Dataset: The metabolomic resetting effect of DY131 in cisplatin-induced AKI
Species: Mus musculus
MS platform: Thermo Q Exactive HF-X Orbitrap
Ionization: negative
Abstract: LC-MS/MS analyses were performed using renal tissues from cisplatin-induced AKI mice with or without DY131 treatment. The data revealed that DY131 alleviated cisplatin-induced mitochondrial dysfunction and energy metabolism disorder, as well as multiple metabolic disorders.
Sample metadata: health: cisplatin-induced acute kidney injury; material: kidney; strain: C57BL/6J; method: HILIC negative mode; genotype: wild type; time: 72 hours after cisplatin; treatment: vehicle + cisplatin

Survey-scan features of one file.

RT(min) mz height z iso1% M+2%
0.09 347.037 1.3e4 - - -
0.14 92.024 2.8e4 - - -
0.14 184.937 1.0e4 - - -
0.15 328.184 1.8e4 - - -
0.15 170.081 1.8e4 - - -
0.17 171.138 6.9e4 - - -
0.19 164.034 2.5e4 - - -
0.19 230.015 1.1e4 - - -
0.20 149.985 2.7e4 - - -
0.20 254.906 2.6e4 - - -
0.25 171.102 8.1e4 - - -
0.25 185.154 4.4e4 - - -
0.26 310.174 2.6e4 - - -
0.26 150.022 2.1e4 - - -
0.26 211.081 2.1e4 - - -
0.30 230.529 2.3e5 - - -
0.30 109.990 6.8e4 - - -
0.31 368.207 1.3e4 - - -
0.33 235.181 2.2e4 - - -
0.34 257.960 2.7e4 - - -
0.36 223.019 1.7e4 - - -
0.56 109.051 2.7e5 - - -
0.57 157.122 2.6e5 - - -
0.57 85.003 2.3e5 - - -
0.57 82.953 1.7e5 - - -
0.57 143.107 1.6e5 - - -
0.59 98.023 2.5e5 - - -
0.59 148.039 1.4e5 - - -
0.65 104.531 2.3e5 - - -
0.68 127.998 2.5e5 - - -
0.71 85.003 2.0e5 - - -
0.72 148.972 1.4e5 - - -
0.75 451.089 2.4e5 - - -
0.75 166.993 1.5e5 - - -
0.75 465.304 1.3e5 - - -
0.78 138.969 1.5e5 - - -
0.78 163.017 1.4e5 - - -
0.78 109.941 1.2e5 - - -
0.80 83.024 2.5e5 - - -
0.80 73.028 1.9e5 - - -
0.80 139.937 1.9e5 - - -
0.80 496.246 1.3e5 - - -
0.80 121.971 1.2e5 - - -
0.81 151.060 1.7e5 - - -
0.83 188.019 2.5e5 - - -
0.83 164.985 1.6e5 - - -
0.83 152.034 1.6e5 - - -
0.83 160.024 8.1e4 - - -
0.83 103.039 5.0e4 - - -
0.84 175.017 2.2e5 - - -
0.86 225.007 1.8e5 - - -
0.86 155.107 3.6e4 - - -
0.87 146.023 2.1e5 - - -
0.87 241.011 3.8e4 - - -
0.87 117.927 3.7e4 - - -
0.89 154.013 2.8e5 - - -
0.89 172.024 2.1e5 - - -
0.89 185.027 1.1e5 - - -
0.90 349.962 2.8e5 - - -
0.90 169.122 2.3e5 - - -
0.90 347.962 1.7e5 - - -
0.90 348.965 1.2e5 - - -
0.90 350.965 1.1e5 - - -
0.90 248.095 4.9e4 - - -
0.92 204.050 8.0e4 - - -
0.92 135.044 6.7e4 - - -
0.92 84.008 6.7e4 - - -
0.92 423.239 6.1e4 - - -
0.93 163.039 2.9e5 - - -
0.93 419.255 2.6e5 1 19 -
0.93 259.012 1.6e5 - - -
0.93 736.521 1.4e5 - - -
0.93 768.547 1.0e5 - - -
0.93 202.017 7.2e4 - - -
0.93 814.558 6.9e4 - - -
0.93 158.008 6.9e4 - - -
0.95 109.941 7.5e4 - - -
0.95 159.065 7.5e4 - - -
0.96 243.992 2.6e5 - - -
0.96 136.942 1.9e5 - - -
0.96 96.959 1.8e5 - - -
0.96 234.080 1.6e5 - - -
0.96 213.149 1.2e5 - - -
0.96 100.003 1.0e5 - - -
0.96 384.257 9.7e4 - - -
0.96 206.154 6.3e4 - - -
0.96 176.034 4.9e4 - - -
0.98 482.120 1.2e5 - - -
0.98 239.030 9.5e4 - - -
0.98 76.969 4.4e4 - - -
0.99 282.988 1.6e5 - - -
0.99 373.295 1.2e5 - - -
0.99 215.164 1.2e5 - - -
0.99 127.002 1.1e5 - - -
0.99 126.030 7.6e4 - - -
0.99 194.045 7.4e4 - - -
0.99 323.259 6.8e4 - - -
1.01 797.534 2.8e5 1 50 -
1.01 236.105 2.1e5 - - -
1.01 221.154 1.8e5 - - -
1.01 736.492 1.1e5 - - -
1.01 796.520 9.5e4 - - -
1.01 323.027 8.8e4 - - -
1.01 155.960 6.9e4 - - -
1.01 178.050 6.5e4 - - -
1.01 312.171 5.8e4 - - -
1.01 725.531 5.8e4 - - -
1.01 214.035 5.1e4 - - -
1.02 377.246 1.8e5 - - -
1.02 154.036 1.7e5 - - -
1.02 179.037 1.1e5 - - -
1.02 368.262 6.7e4 - - -
1.02 912.576 6.0e4 - - -
1.02 200.985 3.9e4 - - -
1.04 267.196 2.3e5 - - -
1.04 243.196 1.4e5 - - -
1.04 742.537 1.3e5 - - -
1.04 217.002 1.0e5 - - -
1.04 700.527 5.2e4 - - -
1.06 792.579 2.0e5 1 44 -
1.06 874.595 1.4e5 1 53 -
1.06 719.488 1.1e5 1 48 -
1.06 116.034 1.1e5 - - -
1.06 229.944 1.1e5 - - -
1.06 721.502 1.0e5 - - -
1.06 156.000 9.3e4 - - -
1.06 889.578 8.3e4 - - -
1.06 231.941 7.5e4 - - -
1.06 201.024 4.2e4 - - -
1.07 824.582 1.1e5 - - -
1.07 193.071 8.8e4 - - -
1.07 178.053 7.5e4 - - -
1.07 90.985 4.4e4 - - -
1.07 167.118 3.4e4 - - -
1.08 892.607 2.3e5 1 66 -
1.08 342.247 8.8e4 - - -
1.08 221.066 6.3e4 - - -
1.08 304.236 4.8e4 - - -
1.10 239.164 2.2e5 - - -
1.10 890.590 1.8e5 1 53 -
1.10 867.594 1.8e5 - - -
1.10 284.992 5.5e4 - - -
1.10 183.022 4.4e4 - - -
1.12 123.978 1.8e5 - - -
1.12 888.576 1.4e5 - - -
1.12 185.118 1.1e5 - - -
1.12 848.581 1.1e5 - - -
1.12 149.986 3.4e4 - - -
1.13 827.599 6.8e4 - - -
1.15 222.914 1.2e5 - - -
1.15 169.086 7.0e4 - - -
1.15 160.024 3.2e4 - - -
1.15 214.035 2.4e4 - - -
1.16 97.040 1.8e5 - - -
1.16 220.917 1.4e5 - - -
1.18 150.055 3.6e4 - - -
1.19 320.081 1.0e5 - - -
1.19 160.061 5.3e4 - - -
1.19 191.019 4.6e4 - - -
1.21 133.001 3.3e4 - - -
1.22 299.258 2.8e5 1 22 -
1.22 184.024 5.5e4 - - -
1.22 182.012 4.2e4 - - -
1.22 253.029 3.6e4 - - -
1.24 71.013 1.5e5 - - -
1.24 174.016 9.5e4 - - -
1.24 870.614 6.9e4 - - -
1.24 451.089 5.1e4 - - -
1.24 224.911 4.9e4 - - -
1.25 317.098 4.1e4 - - -
1.25 215.001 3.9e4 - - -
1.25 980.585 3.6e4 - - -
1.25 994.564 3.5e4 - - -
1.27 124.006 2.1e5 - - -
1.27 309.058 7.7e4 - - -
1.27 482.120 5.0e4 - - -
1.27 94.029 4.9e4 - - -
1.27 158.060 4.9e4 - - -
1.27 183.102 4.0e4 - - -
1.28 243.018 1.2e5 - - -
1.28 273.025 1.2e5 - - -
1.28 331.060 8.7e4 - - -
1.28 225.149 5.2e4 - - -
1.30 144.029 4.7e4 - - -
1.31 213.149 1.3e5 - - -
1.31 156.990 8.7e4 - - -
1.31 160.039 8.4e4 - - -
1.31 316.122 4.9e4 - - -
1.31 326.187 4.0e4 - - -
1.31 241.011 3.7e4 - - -
1.33 372.986 1.9e5 - - -
1.33 199.097 1.9e5 - - -
1.33 170.996 1.2e5 - - -
1.34 768.546 1.1e5 - - -
1.36 123.978 1.6e5 - - -
1.37 916.583 2.6e5 1 58 -
1.37 264.091 9.6e4 - - -
1.37 179.996 7.9e4 - - -
1.37 420.997 7.5e4 - - -
1.39 902.603 2.8e5 1 51 -
